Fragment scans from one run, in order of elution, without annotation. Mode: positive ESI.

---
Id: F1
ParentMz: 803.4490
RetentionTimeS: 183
moz: [187.1111, 201.1234, 204.0931, 213.1623, 214.1151, 217.0809, 229.1545, 243.1358, 244.0951, 244.1303, 245.1294, 269.1196, 288.1569, 316.1467, 344.1376, 357.1754, 358.1658, 411.2209, 413.1653, 431.1839, 558.2493, 687.3107, 800.3261, 800.4171, 800.4880, 801.4064, 801.4519, 803.4520]
height: [6, 9, 5, 7, 6, 6, 9, 6, 7, 8, 6, 6, 6, 5, 7, 7, 9, 7, 11, 6, 8, 6, 6, 8, 8, 9, 14, 100]

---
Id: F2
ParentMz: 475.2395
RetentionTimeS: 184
moz: [86.0973, 102.0529, 116.0724, 129.1031, 136.0771, 147.0767, 156.0744, 159.0879, 171.1124, 173.1292, 183.1129, 185.0932, 185.1624, 199.1779, 201.1229, 203.1011, 213.1589, 215.1366, 226.1190, 227.1747, 228.1323, 229.1169, 242.1489, 243.1317, 245.0726, 247.1245, 260.1574, 261.0913]
height: [50, 23, 20, 41, 32, 41, 29, 29, 22, 30, 21, 37, 31, 36, 100, 58, 23, 59, 24, 34, 27, 83, 30, 49, 25, 68, 23, 30]

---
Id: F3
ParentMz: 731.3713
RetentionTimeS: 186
moz: [129.1036, 136.0774, 187.1433, 197.1287, 212.1037, 213.0903, 215.1375, 217.1142, 227.1017, 229.1161, 230.1130, 231.1166, 243.1369, 244.1327, 274.0987, 274.1371, 302.1325, 334.1730, 339.2101, 357.1764, 398.2012, 399.2032, 472.2389, 498.2287, 499.2534, 502.2634, 516.2202, 729.4270]
height: [10, 20, 10, 11, 9, 8, 24, 10, 15, 8, 100, 15, 13, 9, 10, 15, 15, 13, 9, 10, 65, 15, 10, 9, 10, 26, 9, 9]

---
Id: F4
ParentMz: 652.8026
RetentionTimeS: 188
moz: [120.0813, 129.1030, 130.0511, 147.0752, 147.1148, 187.1088, 199.1082, 215.1427, 226.1148, 229.0915, 229.1209, 229.1535, 233.1640, 244.1292, 261.1591, 263.1402, 276.1561, 279.1326, 314.1699, 315.1760, 342.1760, 345.1744, 355.1610, 373.1670, 389.2375, 567.2635, 650.3358, 652.8048]
height: [13, 77, 11, 18, 19, 11, 14, 17, 36, 12, 19, 16, 63, 66, 73, 12, 13, 12, 46, 12, 23, 15, 14, 13, 13, 12, 20, 100]

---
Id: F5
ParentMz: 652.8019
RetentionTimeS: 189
moz: [129.1035, 147.0774, 147.1136, 157.1342, 185.1272, 187.1060, 199.1082, 201.1235, 215.1378, 217.1172, 226.1168, 229.0915, 229.1514, 233.1628, 244.1291, 258.1462, 314.1702, 315.1719, 342.1748, 376.1883, 427.2606, 430.1411, 513.2620, 540.2762, 597.2767, 633.2984, 651.2982, 652.8055]
height: [23, 26, 14, 17, 19, 16, 30, 12, 16, 11, 12, 25, 13, 33, 28, 13, 100, 14, 34, 12, 12, 13, 11, 12, 11, 11, 15, 32]

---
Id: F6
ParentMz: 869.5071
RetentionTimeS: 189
moz: [172.0596, 187.0922, 189.1234, 214.1227, 215.1385, 217.1177, 226.1212, 227.1031, 229.1593, 247.1088, 263.1422, 273.1147, 318.1771, 340.1904, 357.1814, 357.2116, 377.1446, 431.2570, 440.2732, 454.2419, 455.2202, 470.2245, 553.3049, 640.3420, 657.3618, 658.3558, 867.4516, 869.5132]
height: [5, 6, 5, 6, 8, 7, 5, 13, 7, 5, 5, 5, 20, 7, 5, 6, 14, 14, 6, 5, 9, 5, 5, 8, 42, 12, 6, 100]

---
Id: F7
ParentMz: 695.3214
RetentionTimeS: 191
moz: [130.0860, 147.0737, 156.0738, 175.1069, 187.1057, 201.1228, 203.1028, 215.1398, 229.1498, 242.1101, 244.1280, 246.1413, 257.1200, 260.1233, 345.2086, 346.2044, 355.1990, 364.1870, 373.2053, 472.2775, 543.2578, 640.3109, 672.2899, 675.2624, 692.3220, 693.3002, 693.3315, 693.3912]
height: [14, 19, 17, 30, 14, 15, 48, 21, 15, 54, 28, 14, 18, 88, 62, 15, 15, 19, 100, 38, 17, 15, 14, 15, 26, 33, 30, 23]

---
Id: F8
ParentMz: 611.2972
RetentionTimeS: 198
moz: [129.1016, 133.0622, 136.0770, 147.0775, 155.0821, 173.0899, 173.1262, 186.0879, 187.1083, 189.0689, 201.1218, 215.1389, 216.1002, 229.1157, 229.1545, 244.1284, 245.1324, 276.1302, 295.1255, 314.2019, 318.1141, 396.2579, 410.1923, 424.2528, 459.2039, 608.3307, 609.3300, 611.2935]
height: [4, 3, 3, 3, 8, 4, 4, 6, 8, 3, 16, 3, 3, 4, 3, 100, 12, 3, 3, 4, 2, 5, 4, 10, 4, 2, 3, 3]

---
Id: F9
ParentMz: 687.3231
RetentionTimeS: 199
moz: [86.0971, 136.0773, 148.0600, 159.1099, 173.0933, 185.1259, 187.1104, 201.1232, 203.1024, 229.1150, 229.1523, 230.1127, 231.1315, 243.1311, 244.1293, 259.1278, 261.1435, 373.2070, 444.1989, 458.2285, 458.2597, 471.2580, 472.2538, 557.2515, 572.3107, 684.3903, 685.2931, 685.3871]
height: [53, 45, 43, 58, 41, 46, 77, 63, 63, 42, 90, 91, 58, 45, 85, 44, 91, 55, 43, 45, 46, 54, 68, 44, 43, 67, 50, 100]

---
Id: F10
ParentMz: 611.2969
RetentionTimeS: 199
moz: [110.0709, 116.0700, 120.0795, 129.1031, 136.0748, 147.0773, 155.0819, 173.1265, 186.0880, 187.1063, 197.1283, 201.1247, 202.1255, 203.1044, 215.1356, 217.1180, 229.1170, 229.1523, 243.1326, 244.1275, 245.1306, 246.1423, 257.1213, 295.1315, 396.2566, 410.1905, 424.2513, 609.3257]
height: [3, 4, 5, 4, 3, 5, 10, 6, 7, 12, 3, 19, 4, 3, 3, 6, 8, 7, 4, 100, 13, 6, 3, 5, 4, 3, 7, 3]

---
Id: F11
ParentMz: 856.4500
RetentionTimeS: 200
moz: [185.0910, 187.1057, 217.1143, 228.1320, 229.1189, 229.1526, 243.1146, 244.1290, 272.1637, 279.1350, 330.1427, 374.2129, 414.2328, 415.2311, 425.2130, 443.2219, 500.2525, 517.2664, 517.2954, 524.2314, 583.2822, 584.3116, 600.3130, 610.2965, 611.2895, 628.3053, 629.3113, 856.4507]
height: [7, 10, 8, 7, 8, 35, 7, 8, 7, 7, 14, 7, 8, 12, 15, 26, 11, 11, 9, 7, 8, 7, 15, 33, 15, 82, 29, 100]

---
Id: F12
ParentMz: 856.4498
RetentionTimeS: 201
moz: [120.0832, 173.1302, 187.1088, 215.1397, 217.0829, 229.1553, 244.1256, 272.1658, 279.1379, 299.1679, 330.1341, 340.2044, 374.1911, 415.2209, 443.2216, 444.2178, 451.2087, 500.2410, 517.2717, 518.2617, 600.3159, 610.2894, 611.2798, 628.3051, 629.3068, 670.3385, 853.4325, 856.4518]
height: [12, 9, 15, 10, 9, 45, 12, 13, 11, 13, 11, 11, 9, 14, 38, 10, 9, 19, 24, 10, 10, 20, 28, 100, 16, 10, 11, 93]

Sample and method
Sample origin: Mus musculus
Mass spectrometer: maXis 4G
Study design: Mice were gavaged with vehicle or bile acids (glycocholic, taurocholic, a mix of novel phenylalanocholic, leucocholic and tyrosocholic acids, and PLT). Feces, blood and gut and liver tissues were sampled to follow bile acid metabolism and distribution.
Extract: methanol-water (7:3)
Treatment: glycocholic acid gavage
Material: duodenum
Title: Bile acids gavage experiment
